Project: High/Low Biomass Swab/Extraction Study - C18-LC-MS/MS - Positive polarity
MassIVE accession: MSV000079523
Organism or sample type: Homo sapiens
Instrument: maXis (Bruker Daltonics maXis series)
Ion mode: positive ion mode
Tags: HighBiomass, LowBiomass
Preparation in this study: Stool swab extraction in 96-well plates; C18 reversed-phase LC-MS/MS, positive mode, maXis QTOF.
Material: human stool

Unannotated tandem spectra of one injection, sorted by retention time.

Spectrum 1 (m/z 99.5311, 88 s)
masses: [97.0312, 98.0011, 80.9514, 87.8992]
heights: [100, 61, 54, 5]

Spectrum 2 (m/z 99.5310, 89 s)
masses: [97.0284, 88.0205]
heights: [100, 59]

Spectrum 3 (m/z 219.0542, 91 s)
masses: [141.0921, 183.1044, 105.0331, 129.0201, 137.0592, 143.1065, 191.0167, 219.0524, 139.0753, 167.1045]
heights: [100, 69, 65, 64, 61, 51, 49, 48, 44, 41]

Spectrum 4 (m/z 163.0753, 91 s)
masses: [105.0336, 163.0737, 127.0404, 114.0460, 121.0956, 136.8475, 137.0593, 139.0500, 150.0676, 130.0565]
heights: [100, 87, 43, 39, 39, 38, 36, 36, 34, 33]

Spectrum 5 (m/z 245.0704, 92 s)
masses: [199.0646, 209.1256, 217.0773, 245.0696, 167.0871, 186.1162, 101.0598, 236.1048, 107.0852, 125.0937]
heights: [100, 63, 60, 51, 48, 45, 44, 42, 42, 42]

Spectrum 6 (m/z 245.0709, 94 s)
masses: [217.0720, 199.0682, 125.0982, 181.0525, 245.0718, 222.9876, 201.0397, 233.1172, 95.0866, 201.1384]
heights: [100, 97, 82, 76, 73, 61, 59, 56, 53, 49]

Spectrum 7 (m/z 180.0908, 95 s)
masses: [171.0843, 125.1004, 147.0505, 158.0208, 144.1119, 101.0996, 141.0187, 120.0489, 153.0757, 162.0029]
heights: [100, 67, 59, 59, 56, 53, 53, 53, 50, 50]

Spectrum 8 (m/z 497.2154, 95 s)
masses: [337.1063, 365.1344, 338.1081, 339.1186, 366.1393, 337.1503, 323.0966, 291.1022, 225.0020, 133.0482]
heights: [100, 36, 26, 17, 16, 11, 10, 10, 10, 9]

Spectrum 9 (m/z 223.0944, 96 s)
masses: [223.0929, 181.0522, 95.0885, 123.0920, 179.0829, 125.1160, 205.0315, 202.1549, 183.0665, 89.0570]
heights: [100, 31, 30, 29, 28, 27, 27, 25, 24, 22]

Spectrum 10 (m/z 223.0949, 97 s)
masses: [223.0944, 192.0513, 202.1097, 119.0382, 198.0405, 140.0454, 143.0162, 184.0848, 192.0816, 195.0552]
heights: [100, 63, 61, 59, 56, 56, 56, 54, 52, 50]

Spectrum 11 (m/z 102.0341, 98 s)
masses: [79.0170, 88.0227, 97.0290, 100.0324, 84.9623, 98.0288, 82.0230, 80.9998, 91.0237, 89.0232]
heights: [100, 98, 45, 31, 16, 16, 15, 14, 14, 12]

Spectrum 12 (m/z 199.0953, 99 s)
masses: [199.0925, 155.0716, 95.0518, 141.0565, 172.0885, 183.1003, 143.1088, 156.0724, 174.0790, 155.1136]
heights: [100, 82, 40, 40, 37, 37, 37, 35, 34, 34]

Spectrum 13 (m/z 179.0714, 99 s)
masses: [171.0845, 118.0423, 143.1049, 179.0701, 105.0355, 124.0818, 157.0518, 119.0055, 130.0473, 145.0466]
heights: [100, 89, 88, 74, 54, 46, 44, 43, 43, 43]

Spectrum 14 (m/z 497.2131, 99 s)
masses: [337.1069, 338.1073, 365.1340, 254.0451, 186.0943, 339.0418, 238.9420, 240.0769, 272.0321, 263.0906]
heights: [100, 36, 30, 11, 10, 10, 9, 9, 9, 9]

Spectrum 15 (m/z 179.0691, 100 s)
masses: [171.0887, 139.0706, 166.0189, 133.0436, 97.9441, 168.0901, 151.0188, 114.0416, 170.0730, 141.0895]
heights: [100, 95, 95, 80, 78, 76, 74, 73, 72, 71]

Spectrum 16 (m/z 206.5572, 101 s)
masses: [105.0344, 186.0921, 195.0467, 179.0854, 129.0267, 134.0729, 204.0730, 194.0040, 136.1065, 183.0260]
heights: [100, 74, 72, 65, 62, 62, 61, 60, 59, 58]

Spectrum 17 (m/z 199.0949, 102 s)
masses: [199.0921, 140.0474, 91.0542, 188.0904, 106.0691, 181.0901, 171.0676, 141.0848, 179.0828, 175.0009]
heights: [100, 68, 54, 47, 43, 43, 41, 39, 39, 38]

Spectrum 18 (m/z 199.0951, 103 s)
masses: [199.0941, 181.0864, 183.0997, 112.0840, 179.0827, 184.1034, 107.1406, 157.1115, 121.0639, 156.0765]
heights: [100, 59, 55, 45, 44, 44, 42, 42, 40, 38]

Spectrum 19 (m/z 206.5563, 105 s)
masses: [105.0335, 177.0637, 195.0508, 126.0450, 136.0438, 197.0370, 194.1037, 118.0444, 163.9555, 192.0401]
heights: [100, 84, 81, 49, 48, 48, 47, 46, 45, 45]

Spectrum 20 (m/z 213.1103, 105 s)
masses: [140.0463, 105.0345, 192.0759, 140.0782, 155.0692, 125.9857, 175.0745, 153.0314, 194.0828, 195.1272]
heights: [100, 98, 69, 58, 57, 55, 53, 52, 52, 50]

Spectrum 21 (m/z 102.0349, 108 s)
masses: [88.0228, 79.0170, 97.0310, 100.0285, 84.9588, 87.9738, 78.1075, 94.8811]
heights: [100, 65, 15, 14, 13, 12, 6, 4]

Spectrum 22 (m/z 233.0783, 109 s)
masses: [233.0766, 172.0960, 209.0611, 148.0188, 143.1183, 184.0736, 174.0160, 87.0439, 100.9937, 106.8445]
heights: [100, 31, 31, 20, 19, 17, 16, 15, 15, 15]

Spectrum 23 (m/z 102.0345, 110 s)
masses: [88.0223, 97.0301, 79.0204, 100.0314]
heights: [100, 91, 58, 53]

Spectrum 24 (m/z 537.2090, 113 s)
masses: [337.1049, 338.1062, 365.1354, 216.1060, 443.0820, 140.0664, 323.1920, 385.1125, 463.1154, 383.9429]
heights: [100, 28, 25, 12, 12, 11, 11, 11, 11, 10]

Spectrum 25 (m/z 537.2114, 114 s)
masses: [337.1050, 338.1069, 225.1103, 365.1348, 239.0682, 337.1957, 151.0361, 241.1138, 524.1062, 104.0375]
heights: [100, 30, 22, 18, 14, 12, 12, 11, 11, 11]

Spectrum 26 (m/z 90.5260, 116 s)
masses: [79.0196, 88.0225, 88.5230]
heights: [100, 39, 39]

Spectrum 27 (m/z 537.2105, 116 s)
masses: [337.1033, 338.1142, 365.1395, 225.1074, 149.1023, 197.0848, 340.0972, 229.0404, 356.1174, 235.0185]
heights: [100, 62, 24, 21, 18, 17, 16, 16, 14, 13]

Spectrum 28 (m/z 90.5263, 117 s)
masses: [79.0182, 88.0235, 89.0176, 88.9725]
heights: [100, 64, 41, 13]

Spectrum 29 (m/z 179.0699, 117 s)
masses: [179.0697, 105.0315, 177.1035, 89.0626, 132.0000, 157.9976, 168.0207, 138.0573, 162.0109, 166.0549]
heights: [100, 71, 51, 43, 43, 42, 42, 41, 41, 41]

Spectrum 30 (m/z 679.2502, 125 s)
masses: [365.1353, 337.1047, 366.1381, 677.1927, 338.1080, 337.1545, 365.1796, 123.0518, 299.1544, 335.1141]
heights: [100, 47, 37, 16, 10, 9, 9, 8, 8, 8]

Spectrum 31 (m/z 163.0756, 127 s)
masses: [97.9914, 105.0320, 139.9805, 130.0460, 140.0396, 163.0773, 136.0509, 143.9974, 135.0833, 161.0511]
heights: [100, 86, 86, 64, 56, 54, 50, 46, 44, 38]

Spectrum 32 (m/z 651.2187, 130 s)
masses: [337.1064, 338.1069, 302.1033, 291.0826, 347.1353, 401.1363, 336.9875, 345.1165, 365.1349, 143.0827]
heights: [100, 22, 15, 15, 13, 12, 11, 11, 10, 10]

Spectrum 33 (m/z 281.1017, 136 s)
masses: [89.0598, 170.9974, 147.0843, 263.0968, 177.1158, 265.1454, 268.0693, 273.1048, 259.0661, 205.0898]
heights: [100, 97, 92, 86, 83, 83, 82, 79, 76, 66]

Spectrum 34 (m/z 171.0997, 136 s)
masses: [171.1003, 153.0897, 135.0786, 79.0540, 101.0277, 93.0686, 101.9872, 161.0587, 109.0299, 94.0348]
heights: [100, 10, 5, 5, 4, 4, 4, 4, 4, 4]

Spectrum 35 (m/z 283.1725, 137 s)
masses: [283.1721, 133.0851, 89.0605, 265.1061, 265.1297, 221.0827, 253.0890, 206.9976, 121.1034, 281.1380]
heights: [100, 88, 66, 43, 42, 38, 38, 37, 35, 32]

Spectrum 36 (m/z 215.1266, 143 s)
masses: [215.1242, 197.1183, 81.0695, 167.0709, 167.0966, 199.1413, 127.1097, 181.0895, 199.0920, 179.0721]
heights: [100, 18, 15, 13, 11, 11, 10, 10, 10, 10]

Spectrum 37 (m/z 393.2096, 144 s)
masses: [393.2107, 209.0778, 167.0720, 185.0849, 205.0955, 210.0792, 303.0839, 391.1877, 213.1093, 114.1032]
heights: [100, 57, 15, 9, 8, 8, 8, 8, 7, 7]

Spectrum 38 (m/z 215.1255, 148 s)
masses: [215.1257, 97.0625, 153.0559, 199.0542, 192.0482, 147.0721, 180.0630, 117.0399, 79.0539, 204.1041]
heights: [100, 16, 15, 14, 10, 10, 10, 9, 9, 9]

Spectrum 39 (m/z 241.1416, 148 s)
masses: [241.1409, 205.1215, 222.0844, 123.0774, 141.0914, 107.0850, 188.9884, 223.1294, 225.1085, 166.0598]
heights: [100, 26, 22, 20, 19, 18, 18, 17, 15, 15]

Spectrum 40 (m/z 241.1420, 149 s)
masses: [241.1405, 207.1375, 99.0465, 109.1034, 177.1331, 205.1223, 161.0963, 157.0716, 163.1087, 211.0416]
heights: [100, 18, 15, 14, 14, 13, 12, 12, 11, 11]

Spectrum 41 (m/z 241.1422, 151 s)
masses: [241.1416, 207.1400, 143.1072, 165.0929, 123.0763, 137.0987, 181.0518, 95.0885, 143.0708, 164.0981]
heights: [100, 15, 15, 13, 11, 10, 10, 10, 9, 8]

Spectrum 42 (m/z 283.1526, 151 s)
masses: [283.1530, 265.1392, 167.0709, 265.1073, 222.0800, 181.0544, 187.1144, 281.1313, 223.1479, 189.1335]
heights: [100, 19, 14, 13, 12, 10, 10, 9, 9, 9]

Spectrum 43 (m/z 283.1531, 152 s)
masses: [283.1526, 265.1461, 263.0911, 97.0255, 169.0880, 247.1311, 231.1413, 259.0230, 223.0990, 242.0811]
heights: [100, 21, 8, 7, 7, 6, 6, 6, 6, 6]

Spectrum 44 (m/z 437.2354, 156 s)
masses: [437.2358, 251.1257, 254.1014, 167.0695, 267.1572, 212.0972, 179.0667, 343.1100, 172.0971, 181.0853]
heights: [100, 10, 6, 6, 5, 5, 5, 5, 5, 4]

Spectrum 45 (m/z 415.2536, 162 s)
masses: [415.2497, 133.0859, 207.1383, 89.0597, 261.1095, 177.1125, 209.1269, 183.0663, 327.0981, 213.1294]
heights: [100, 53, 46, 44, 34, 27, 27, 27, 26, 24]

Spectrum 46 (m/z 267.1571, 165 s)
masses: [267.1562, 249.1118, 249.1488, 159.0786, 187.0773, 250.1171, 203.0656, 248.1389, 213.1061, 209.1137]
heights: [100, 90, 19, 14, 14, 13, 9, 8, 8, 7]

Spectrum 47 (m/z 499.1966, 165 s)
masses: [137.0599, 271.0977, 267.1568, 151.0374, 497.2336, 323.1432, 257.1357, 265.1432, 241.0879, 165.0714]
heights: [100, 96, 42, 39, 27, 16, 15, 15, 15, 14]

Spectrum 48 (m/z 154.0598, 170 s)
masses: [154.0577, 135.0832, 127.0367, 107.0974, 141.0551, 111.0773, 83.0481, 133.0734, 134.0822, 122.0482]
heights: [100, 12, 12, 7, 7, 6, 6, 6, 6, 6]

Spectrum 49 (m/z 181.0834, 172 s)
masses: [181.0840, 123.0482, 99.0411, 171.0669, 165.0919, 125.0559, 154.0859, 149.0560, 158.0600, 138.0315]
heights: [100, 43, 36, 27, 23, 19, 18, 17, 17, 15]

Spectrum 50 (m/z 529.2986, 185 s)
masses: [267.1577, 268.1611, 285.1302, 265.1429, 181.0506, 167.0672, 245.1355, 137.0605, 249.1496, 197.0751]
heights: [100, 17, 16, 6, 6, 5, 5, 5, 3, 3]

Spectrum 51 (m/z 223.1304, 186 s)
masses: [223.1319, 109.0651, 194.1091, 105.0374, 150.0600, 207.1371, 105.0700, 169.0649, 213.0526, 144.1118]
heights: [100, 14, 12, 11, 11, 11, 11, 11, 10, 10]

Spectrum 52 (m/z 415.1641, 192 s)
masses: [415.1652, 245.0703, 227.0590, 263.0810, 233.0802, 209.0499, 167.0714, 205.0854, 228.0611, 225.1076]
heights: [100, 62, 43, 31, 22, 19, 17, 17, 17, 16]

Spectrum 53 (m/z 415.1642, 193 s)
masses: [415.1626, 227.0596, 245.0703, 263.0810, 209.0495, 155.1094, 225.1445, 197.1208, 229.1482, 228.0581]
heights: [100, 73, 61, 44, 28, 24, 24, 23, 21, 20]

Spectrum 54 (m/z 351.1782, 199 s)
masses: [351.1769, 349.1978, 349.1640, 335.1842, 335.2190, 333.1680, 258.0815, 332.1812, 97.0715, 333.2119]
heights: [100, 23, 18, 15, 13, 12, 11, 10, 10, 10]

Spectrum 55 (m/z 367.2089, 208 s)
masses: [367.2091, 251.1266, 365.1365, 195.0991, 365.1907, 234.1233, 365.2489, 349.2000, 291.1591, 309.1671]
heights: [100, 43, 26, 24, 19, 15, 15, 12, 11, 9]

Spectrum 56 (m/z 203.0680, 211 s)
masses: [203.0668, 175.0824, 143.9973, 192.0704, 159.0664, 153.0289, 183.1174, 185.1218, 184.0914, 200.0373]
heights: [100, 50, 49, 49, 48, 48, 48, 48, 45, 43]

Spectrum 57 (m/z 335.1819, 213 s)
masses: [335.1818, 99.0433, 147.1132, 181.0490, 127.0358, 226.0948, 149.0560, 179.0847, 227.0975, 193.0816]
heights: [100, 13, 13, 12, 11, 10, 10, 9, 9, 9]

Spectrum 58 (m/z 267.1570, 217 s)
masses: [267.1570, 209.1140, 249.1458, 265.1377, 161.1369, 225.0717, 249.1140, 179.0722, 233.1142, 256.1187]
heights: [100, 16, 16, 15, 12, 11, 11, 11, 11, 11]

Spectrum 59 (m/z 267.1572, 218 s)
masses: [267.1555, 249.1474, 101.0577, 95.0846, 183.1020, 186.0807, 247.0914, 153.0905, 178.1023, 209.1183]
heights: [100, 19, 18, 15, 14, 12, 12, 12, 11, 11]

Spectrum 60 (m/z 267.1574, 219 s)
masses: [267.1572, 249.1528, 236.0983, 193.0814, 183.1030, 151.0727, 177.0850, 203.0321, 231.1350, 111.0844]
heights: [100, 21, 19, 16, 14, 13, 13, 12, 12, 11]

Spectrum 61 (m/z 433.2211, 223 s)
masses: [307.1708, 308.1659, 431.2578, 107.0488, 235.0966, 431.2458, 417.2697, 431.2144, 176.0785, 211.1113]
heights: [100, 67, 55, 54, 54, 51, 49, 49, 47, 46]

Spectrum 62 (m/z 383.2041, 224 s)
masses: [383.2068, 123.0399, 381.1919, 381.2162, 153.0890, 133.1033, 323.1076, 105.0702, 135.0809, 175.0694]
heights: [100, 63, 56, 46, 45, 38, 38, 37, 36, 36]

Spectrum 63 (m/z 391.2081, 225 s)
masses: [391.2091, 389.2497, 373.1981, 258.1385, 245.1419, 389.1911, 373.1702, 357.2499, 228.1415, 368.1101]
heights: [100, 65, 20, 18, 16, 16, 15, 11, 10, 10]

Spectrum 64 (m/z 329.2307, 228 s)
masses: [293.2091, 209.1140, 311.1913, 156.1015, 313.2055, 275.1996, 295.1881, 127.1120, 310.2013, 125.0963]
heights: [100, 83, 83, 68, 60, 57, 54, 54, 52, 52]

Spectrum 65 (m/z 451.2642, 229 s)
masses: [451.2647, 449.2470, 413.2414, 171.0974, 125.0984, 277.1301, 245.1380, 412.1409, 227.1236, 167.0682]
heights: [100, 21, 11, 9, 8, 7, 7, 7, 7, 7]

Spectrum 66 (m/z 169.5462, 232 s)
masses: [167.0434, 158.0384, 147.9749, 91.0549, 102.0213, 125.0982, 159.0375, 151.0740, 105.0696, 107.0842]
heights: [100, 58, 27, 26, 21, 14, 13, 12, 12, 11]

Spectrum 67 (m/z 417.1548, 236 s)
masses: [200.0742, 167.0729, 399.2026, 213.1127, 181.0480, 381.2328, 109.1027, 191.0711, 415.1781, 201.0804]
heights: [100, 34, 32, 28, 25, 24, 24, 23, 22, 19]

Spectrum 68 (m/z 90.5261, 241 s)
masses: [79.0178, 77.0185, 90.5284, 79.5179, 88.0243]
heights: [100, 50, 49, 49, 15]

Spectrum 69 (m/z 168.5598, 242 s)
masses: [105.0338, 167.0432, 166.0562, 158.0411, 133.0163, 157.0501, 148.0559, 158.0727, 146.0759, 124.0376]
heights: [100, 63, 42, 32, 32, 31, 30, 27, 25, 25]

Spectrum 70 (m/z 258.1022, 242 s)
masses: [258.1021, 164.0804, 163.0759, 105.0327, 248.0797, 240.1289, 160.9919, 207.1370, 200.0747, 101.0598]
heights: [100, 50, 34, 25, 22, 21, 19, 17, 16, 14]

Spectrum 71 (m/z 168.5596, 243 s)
masses: [167.0444, 146.0579, 105.0331, 166.0592, 128.0507, 111.0466, 154.0588, 149.0341, 157.0495, 116.9647]
heights: [100, 89, 67, 60, 56, 53, 52, 51, 50, 50]

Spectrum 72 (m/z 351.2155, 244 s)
masses: [351.2141, 349.2021, 165.0895, 295.1902, 183.1017, 209.1181, 306.0937, 191.1044, 235.1705, 335.1853]
heights: [100, 14, 14, 13, 13, 12, 12, 10, 10, 10]

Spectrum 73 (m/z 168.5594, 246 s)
masses: [105.0339, 157.0518, 166.0550, 115.0039, 106.0375, 139.0423, 100.8997, 157.0790, 139.0001, 149.9553]
heights: [100, 33, 25, 23, 11, 10, 8, 7, 7, 7]

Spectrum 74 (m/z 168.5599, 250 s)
masses: [105.0332, 157.0525, 160.9921, 166.0585, 148.0487, 156.0498, 106.0352, 158.0575, 105.0600, 155.0574]
heights: [100, 54, 25, 17, 15, 10, 9, 9, 9, 9]

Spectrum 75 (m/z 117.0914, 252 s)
masses: [117.0897, 76.8929]
heights: [100, 38]

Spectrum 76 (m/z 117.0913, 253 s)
masses: [117.0916, 101.2957, 99.3323]
heights: [100, 35, 24]

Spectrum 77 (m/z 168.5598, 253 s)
masses: [105.0332, 157.0510, 115.0050, 106.0376, 151.1582, 166.0609, 107.0831, 131.0008, 158.0550, 124.0574]
heights: [100, 46, 13, 13, 9, 8, 7, 7, 7, 7]

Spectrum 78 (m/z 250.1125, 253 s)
masses: [250.1156, 105.0359, 221.0615, 241.0766, 203.0645, 99.0300, 239.0742, 230.1458, 211.1314, 199.0769]
heights: [100, 79, 57, 54, 46, 41, 41, 41, 39, 38]

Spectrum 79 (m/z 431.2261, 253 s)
masses: [227.1286, 413.2202, 243.1208, 258.1013, 245.1404, 123.0801, 311.1487, 414.2191, 105.0314, 171.1001]
heights: [100, 66, 48, 42, 33, 28, 23, 21, 20, 20]

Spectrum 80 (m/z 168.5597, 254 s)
masses: [166.0592, 105.0337, 157.0493, 112.9909, 148.0625, 87.8937, 167.0535, 93.0714, 156.0444, 133.0172]
heights: [100, 89, 29, 25, 13, 12, 12, 11, 11, 11]

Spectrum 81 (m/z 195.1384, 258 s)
masses: [195.1360, 97.0647, 81.0714, 126.9306, 95.0845, 179.0723, 133.1012, 81.0308, 92.0614, 108.0916]
heights: [100, 66, 41, 40, 38, 38, 37, 36, 35, 35]

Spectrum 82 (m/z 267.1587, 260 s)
masses: [267.1558, 249.1510, 140.1184, 123.0393, 131.0879, 178.0733, 179.1015, 125.0560, 249.0379, 206.0691]
heights: [100, 21, 14, 13, 12, 11, 11, 10, 10, 10]

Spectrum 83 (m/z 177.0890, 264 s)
masses: [177.0909, 139.9982, 106.0424, 97.9874, 166.0471, 112.9889, 135.0000, 154.0686, 105.0355, 129.1261]
heights: [100, 77, 74, 69, 69, 67, 67, 60, 55, 55]

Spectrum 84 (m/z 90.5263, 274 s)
masses: [79.0191, 88.5249, 88.0240, 90.5227, 81.5303]
heights: [100, 72, 52, 52, 13]

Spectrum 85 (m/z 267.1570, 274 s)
masses: [267.1580, 189.0461, 251.1644, 249.1163, 161.8950, 228.0965, 244.0897, 246.1106, 93.0657, 111.0869]
heights: [100, 21, 20, 16, 16, 15, 15, 15, 14, 14]

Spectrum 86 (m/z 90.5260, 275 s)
masses: [88.0252, 88.1194, 79.0170, 87.5027, 88.1904, 79.7077, 88.5006]
heights: [100, 55, 51, 48, 45, 14, 14]

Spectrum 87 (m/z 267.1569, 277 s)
masses: [267.1561, 258.1287, 249.1455, 151.0947, 203.1427, 135.0902, 191.0442, 233.1143, 191.1651, 201.0821]
heights: [100, 16, 14, 12, 11, 11, 11, 11, 11, 11]

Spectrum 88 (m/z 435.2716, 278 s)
masses: [435.2715, 433.2276, 433.2588, 227.1293, 417.2548, 233.0808, 397.2240, 433.3274, 415.2281, 112.0462]
heights: [100, 11, 10, 5, 5, 4, 3, 3, 3, 3]

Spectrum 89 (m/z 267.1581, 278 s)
masses: [267.1573, 249.1507, 265.1459, 186.1134, 151.0751, 265.0858, 232.1045, 246.1066, 212.0887, 248.1726]
heights: [100, 21, 20, 17, 15, 13, 13, 13, 13, 12]

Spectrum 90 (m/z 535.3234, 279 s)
masses: [535.3221, 533.3066, 261.1136, 297.1672, 337.1057, 519.3451, 227.1288, 532.2994, 335.1763, 419.2400]
heights: [100, 57, 18, 11, 10, 10, 9, 9, 9, 9]

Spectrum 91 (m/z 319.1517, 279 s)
masses: [319.1520, 197.1183, 163.0759, 302.1769, 191.1046, 201.0877, 262.1451, 251.1349, 160.0861, 161.0990]
heights: [100, 27, 12, 12, 10, 9, 9, 9, 9, 9]

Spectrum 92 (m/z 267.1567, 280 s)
masses: [267.1566, 251.2048, 121.1012, 99.0808, 133.0987, 236.8109, 249.1402, 85.1034, 207.1006, 139.0776]
heights: [100, 19, 17, 15, 15, 15, 15, 14, 14, 14]

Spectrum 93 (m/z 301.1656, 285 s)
masses: [121.1011, 301.1669, 189.1116, 93.0688, 141.0936, 137.1328, 299.1920, 151.1166, 107.0843, 165.0955]
heights: [100, 76, 67, 59, 58, 52, 49, 48, 44, 44]

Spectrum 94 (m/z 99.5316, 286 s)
masses: [81.5213, 87.0052]
heights: [100, 96]

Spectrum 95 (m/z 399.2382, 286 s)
masses: [399.2366, 227.1264, 171.1016, 381.2209, 97.1008, 305.1624, 125.0976, 211.1341, 289.1583, 99.0471]
heights: [100, 26, 17, 17, 16, 15, 15, 15, 14, 14]

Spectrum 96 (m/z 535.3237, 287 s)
masses: [535.3209, 533.3059, 184.0739, 518.3271, 477.2862, 419.2393, 251.1348, 123.0827, 519.3276, 348.2260]
heights: [100, 58, 43, 31, 24, 24, 20, 18, 17, 15]

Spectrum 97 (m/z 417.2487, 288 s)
masses: [227.1310, 399.2394, 245.1365, 171.1002, 211.1313, 246.1431, 229.1495, 400.2424, 156.1107, 261.1118]
heights: [100, 82, 76, 38, 37, 33, 30, 29, 27, 25]

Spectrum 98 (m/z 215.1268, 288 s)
masses: [105.0521, 202.1066, 172.1666, 176.0782, 141.0894, 185.1001, 95.0904, 180.1351, 169.1601, 204.0977]
heights: [100, 93, 78, 77, 67, 67, 61, 61, 59, 59]

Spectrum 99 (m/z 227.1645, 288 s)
masses: [149.0610, 211.0994, 135.0831, 204.1165, 109.0998, 141.0564, 215.1192, 161.0635, 175.1471, 139.1143]
heights: [100, 84, 82, 73, 70, 54, 52, 50, 48, 46]

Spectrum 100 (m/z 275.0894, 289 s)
masses: [275.0906, 222.2339, 237.1933, 82.0301, 225.9453, 227.1069, 236.0922, 99.0807, 179.1075, 183.0635]
heights: [100, 14, 13, 13, 13, 13, 13, 12, 12, 12]
